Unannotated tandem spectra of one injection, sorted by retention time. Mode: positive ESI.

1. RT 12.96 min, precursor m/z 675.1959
136.1151:11 172.1153:18 175.0332:11 300.3096:11 359.2219:11 468.1108:20 471.1074:15 540.9030:11 642.4274:100 642.9292:52 643.4302:41 643.9349:12 672.6279:11 673.6426:12

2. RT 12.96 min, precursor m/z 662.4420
128.9513:7 165.0915:7 226.9524:6 264.2656:7 422.3155:8 432.2957:7 524.8620:6 525.4221:7 600.4346:7 601.2394:6 628.4234:6 659.4781:49 660.4786:30 662.4429:100

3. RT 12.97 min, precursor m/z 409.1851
116.0551:11 135.0018:6 172.1175:100 173.1189:10 174.1136:14 184.0710:8 204.0892:29 206.0861:8 216.9277:6 296.9084:6 336.3334:6 369.2730:8 398.3593:7 407.3351:7

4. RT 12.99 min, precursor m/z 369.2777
130.1572:7 135.1192:7 147.1182:7 162.1342:7 176.9294:7 184.0707:9 189.1682:8 245.2327:7 260.0318:7 301.2794:6 311.2329:7 322.2621:8 354.1910:8 369.2759:100

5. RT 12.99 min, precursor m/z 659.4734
136.1089:29 172.1174:16 202.9940:16 205.0835:16 217.0963:19 320.3002:15 359.2088:15 364.2543:16 628.3862:16 657.4167:18 657.5001:21 657.5346:36 657.6317:21 659.4705:100

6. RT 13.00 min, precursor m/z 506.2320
152.1391:4 172.9896:9 226.2189:6 303.1417:7 328.0759:5 334.1107:6 335.1130:4 377.0771:5 463.3092:6 465.3329:5 503.4313:8 504.3151:6 504.4398:46 506.2289:100

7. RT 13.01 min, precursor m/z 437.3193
109.1004:7 161.0919:7 181.1072:7 216.9205:7 268.2630:26 269.2630:10 271.2707:7 314.3175:7 401.3075:8 434.3912:10 435.2449:7 435.3199:7 435.3947:11 437.3152:100

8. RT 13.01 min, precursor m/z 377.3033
158.9645:6 167.9918:6 236.1771:5 279.2610:6 282.1753:9 309.9879:5 317.2802:8 318.2839:6 320.7670:7 334.3096:5 359.2655:5 375.2409:5 375.2864:7 377.3000:100

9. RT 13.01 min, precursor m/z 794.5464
135.0060:33 146.9793:34 320.8669:24 471.1046:42 475.1116:27 542.4865:69 543.4952:32 666.4937:28 667.4749:37 725.5500:92 726.5500:69 791.5966:71 792.5946:45 794.5372:100

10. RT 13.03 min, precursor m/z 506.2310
116.0519:24 118.0750:15 164.1449:16 172.1144:30 172.9886:50 173.1250:17 174.1100:22 204.1214:16 240.9971:14 334.1045:17 503.4410:16 503.5110:13 504.4441:91 506.2291:100

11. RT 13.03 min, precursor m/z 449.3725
90.9715:6 107.0810:5 119.0871:5 131.0898:5 167.9922:58 168.9997:15 169.9886:6 226.9548:5 264.2368:6 310.3080:11 381.2969:7 447.3261:6 447.3738:10 449.3697:100

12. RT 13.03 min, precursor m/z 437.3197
121.0979:11 185.1334:10 200.1178:11 207.1138:11 212.1169:11 220.1981:12 250.1218:12 379.1494:11 391.3041:22 420.3520:16 434.3839:20 435.3237:64 435.3893:12 437.3165:100

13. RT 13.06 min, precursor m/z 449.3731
111.1156:11 113.0752:15 150.0378:11 167.9932:82 168.9979:15 169.9860:19 197.1922:11 293.2778:12 406.2784:12 446.3235:16 446.3846:11 447.3269:39 447.3580:33 449.3688:100

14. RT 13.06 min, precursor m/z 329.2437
105.0702:10 123.1211:12 137.1324:12 257.0718:14 267.2605:10 280.0698:12 282.2856:13 285.2742:11 286.2778:15 289.2563:11 297.1211:12 313.2551:10 327.2322:33 329.2418:100

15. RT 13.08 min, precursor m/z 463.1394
116.0544:22 139.1344:25 150.1260:15 172.1147:46 227.0743:26 236.0604:35 259.0490:44 310.3121:18 319.2635:15 329.2384:13 460.3292:13 460.3916:11 461.3366:100 463.1359:93

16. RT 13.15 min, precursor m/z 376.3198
158.9623:7 167.9922:10 168.9945:6 181.0862:6 187.9907:8 200.0169:6 239.9730:6 246.0068:8 300.0723:12 315.3727:6 317.2770:7 355.9994:5 374.3409:11 376.3173:100

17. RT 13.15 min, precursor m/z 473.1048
116.0535:34 135.0041:11 172.1156:61 173.1190:13 174.1123:11 200.9537:11 234.0293:8 432.1401:9 470.3639:13 470.4724:12 471.1051:99 471.2426:15 471.3202:18 473.1022:100

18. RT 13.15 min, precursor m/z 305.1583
116.9706:4 155.9531:4 177.1681:5 220.8576:5 234.0110:5 272.1833:6 285.0213:8 291.1046:5 301.7570:4 303.1553:6 305.1560:100

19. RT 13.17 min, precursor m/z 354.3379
95.0967:4 99.1137:5 113.0775:4 116.0490:4 168.0025:5 170.1581:5 184.0721:6 185.0741:5 226.9542:4 265.2732:6 267.2675:4 295.2824:5 312.2351:5 354.3365:100

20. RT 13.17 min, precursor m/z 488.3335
177.1734:4 185.9850:4 206.1513:4 225.1281:4 337.9182:4 431.3571:5 445.3520:8 446.3261:4 449.3351:6 449.3817:6 450.3834:5 479.2806:4 486.4072:8 488.3337:100

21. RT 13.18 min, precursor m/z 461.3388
133.1006:6 243.9416:7 257.1968:7 360.1986:7 371.2278:6 391.3088:7 395.3346:6 417.3246:6 458.3092:8 458.3790:8 458.4657:7 459.3261:40 459.3811:11 461.3378:100

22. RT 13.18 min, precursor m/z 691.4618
150.1289:18 157.1434:7 184.0780:10 226.9515:10 337.2782:8 342.2194:8 546.3717:7 549.5091:9 557.8634:11 620.5342:10 688.5759:9 689.4787:8 689.5811:9 691.4611:100

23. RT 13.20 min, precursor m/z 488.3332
134.0990:13 168.9945:21 270.9731:13 371.3351:13 431.3380:15 431.3753:21 445.3049:19 446.3109:19 449.3393:12 477.3350:14 485.3821:13 486.4066:30 486.4889:16 488.3334:100

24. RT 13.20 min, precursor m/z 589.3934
229.1069:10 236.0552:9 403.2215:10 505.3401:12 551.4258:9 553.3828:91 553.8828:85 554.3805:30 554.8832:14 586.4677:18 586.5281:13 587.3653:10 587.4664:13 589.3900:100

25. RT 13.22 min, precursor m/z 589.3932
150.1280:17 173.0800:13 343.2068:8 393.3004:8 437.2687:8 531.3415:10 553.3825:44 553.8793:66 554.3845:28 586.4617:9 586.5336:8 587.4707:14 587.5176:10 589.3938:100

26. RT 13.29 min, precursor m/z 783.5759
146.9801:16 150.1258:14 184.0739:16 310.3081:13 393.2961:100 394.2993:24 413.2676:19 414.2650:19 462.3539:11 475.3865:18 523.4805:10 779.5532:15 780.5488:34 781.5474:17

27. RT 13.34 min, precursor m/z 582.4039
173.0763:3 187.1459:2 250.2485:2 355.3192:2 379.9214:2 447.9104:2 536.5759:2 539.2340:2 539.4302:3 579.5380:2 580.2383:3 580.4758:3 580.5825:3 582.4020:100

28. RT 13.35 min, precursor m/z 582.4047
133.0869:1 150.1278:1 185.1311:1 343.1722:1 377.1935:1 538.5220:1 540.5330:1 541.4369:1 561.2861:1 580.4006:1 580.4763:1 580.5779:1 580.8749:1 582.4033:100

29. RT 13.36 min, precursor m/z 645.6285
150.1262:10 236.9490:5 312.3243:8 334.3085:100 335.3127:20 336.3180:7 370.9301:5 474.9554:6 597.4435:5 603.9015:6 603.9357:5 642.4925:7 642.5927:6 643.5728:5

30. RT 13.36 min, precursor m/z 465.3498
153.0737:11 158.9624:12 175.1501:12 212.2391:11 301.9922:12 311.2899:13 328.9027:11 407.3752:12 425.2890:11 427.2912:26 462.3517:20 462.4182:17 463.3545:72 465.3465:100

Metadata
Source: Actinomyces odontolyticus
Mass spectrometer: maXis
Preparation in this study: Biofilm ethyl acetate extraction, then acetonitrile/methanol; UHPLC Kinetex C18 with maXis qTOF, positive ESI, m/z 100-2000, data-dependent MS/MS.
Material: biofilm extract
Study: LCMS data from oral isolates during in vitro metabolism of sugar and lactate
